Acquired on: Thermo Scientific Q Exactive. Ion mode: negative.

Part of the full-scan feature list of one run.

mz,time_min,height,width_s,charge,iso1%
141.004,15.08,1.1e6,4,-,-
468.703,15.08,9.0e5,11,1,10
304.853,15.09,2.4e6,11,-,-
373.010,15.09,8.7e5,34,-,-
140.998,15.09,8.1e5,10,-,-
809.020,15.10,2.1e6,20,-,-
973.025,15.10,8.9e5,13,-,-
986.009,15.10,7.1e5,24,1,31
744.011,15.10,4.5e5,21,-,-
686.017,15.11,2.4e6,22,-,-
222.914,15.11,2.0e6,28,1,5
386.784,15.11,1.8e6,15,-,-
920.044,15.11,1.5e6,12,-,-
920.545,15.11,7.5e5,16,1,22
551.031,15.11,7.6e7,25,1,15
633.034,15.11,4.8e7,24,1,16
715.037,15.11,3.3e7,20,1,18
797.040,15.11,1.4e7,20,-,-
141.070,15.11,1.2e7,10,-,-
879.043,15.11,7.8e6,18,1,23
961.045,15.11,3.6e6,18,1,31
838.042,15.11,1.9e6,16,2,51
891.023,15.11,1.7e6,14,2,61
768.521,15.11,1.2e6,18,-,-
904.007,15.11,1.2e6,25,-,-
797.541,15.11,9.6e5,17,-,-
850.524,15.11,9.5e5,17,1,24
756.540,15.11,8.9e5,16,-,-
715.538,15.11,6.0e5,8,-,-
944.506,15.11,5.3e5,20,-,-
551.448,15.11,5.1e5,9,-,-
471.033,15.12,3.0e6,26,-,-
850.022,15.12,2.0e6,20,-,-
961.546,15.12,6.2e5,14,2,174
810.023,15.12,6.1e5,6,-,-
140.963,15.13,1.3e7,5,-,-
550.617,15.13,5.4e5,24,-,-
143.023,15.14,6.6e5,35,-,-
140.963,15.16,1.1e7,3,-,-
469.355,15.16,8.7e5,11,-,-
304.856,15.17,9.8e5,8,-,-
873.983,15.17,7.4e5,4,-,-
594.989,15.17,5.0e5,6,-,-
320.996,15.18,6.0e5,10,-,-
627.975,15.19,7.5e5,6,-,-
680.957,15.20,5.5e5,8,-,-
586.973,15.21,5.5e5,5,-,-
390.000,15.21,4.5e5,9,-,-
142.074,15.21,4.5e5,3,-,-
762.960,15.22,5.1e5,7,1,31
532.982,15.23,6.6e5,8,-,-
94.980,15.23,5.9e5,4,-,-
450.979,15.24,6.8e5,10,-,-
140.998,15.24,6.2e5,4,-,-
182.012,15.24,5.4e5,15,-,-
140.998,15.26,5.6e5,3,-,-
119.017,15.26,8.7e6,6,1,3
179.038,15.26,7.1e6,6,1,6
143.991,15.26,3.5e6,8,-,-
328.984,15.26,2.8e6,11,1,7
141.004,15.26,6.6e5,5,-,-
221.030,15.26,5.4e5,4,-,-
246.981,15.27,3.5e6,14,1,5
99.006,15.28,7.5e6,62,1,3
154.062,15.28,1.6e6,10,1,7
368.976,15.28,7.8e5,9,-,-
140.964,15.29,5.7e6,4,-,-
114.936,15.31,1.6e6,4,-,-
140.963,15.33,4.3e6,3,-,-
156.990,15.33,1.1e6,57,1,5
286.973,15.34,5.8e5,14,-,-
204.970,15.35,7.0e5,23,-,-
146.965,15.36,7.6e6,7,-,-
176.983,15.40,6.1e5,31,-,-
126.905,15.41,4.5e6,25,-,-
116.928,15.42,2.3e6,8,-,-
158.939,15.42,5.9e5,8,-,-
141.070,15.48,2.2e6,4,1,4
125.899,15.48,5.4e5,35,-,-
123.902,15.49,1.8e6,73,-,-
116.934,15.49,1.2e6,139,-,-
125.900,15.51,7.7e5,53,-,-
114.936,15.53,2.6e6,28,-,-
141.070,15.60,1.3e6,6,-,-
141.069,15.61,1.1e6,7,-,-
140.963,15.65,1.2e6,15,-,-
105.989,15.69,1.4e6,60,-,-
141.071,15.74,7.8e5,4,1,5
141.070,15.78,8.6e5,4,-,-
114.936,15.81,2.3e6,4,-,-
140.964,15.82,7.6e5,4,1,5
141.070,15.89,6.5e5,8,-,-
114.936,15.90,2.3e6,4,-,-
114.936,15.96,2.3e6,4,-,-
141.070,15.96,4.9e5,12,-,-
114.936,16.02,2.3e6,22,-,-
140.964,16.07,5.1e5,10,1,3
116.928,16.14,1.3e6,88,-,-
114.936,16.91,1.6e6,12,-,-
313.931,17.14,4.7e5,37,-,-
186.124,17.36,7.2e5,26,1,9
173.104,17.37,8.0e6,34,-,-
131.082,17.37,2.1e6,34,-,-
114.936,17.37,1.6e6,31,-,-
174.107,17.40,5.4e5,34,1,3
145.098,17.48,1.4e7,33,1,7
278.000,18.03,6.7e5,120,-,-
114.936,18.12,1.1e6,4,-,-
313.931,18.28,6.2e5,56,-,-
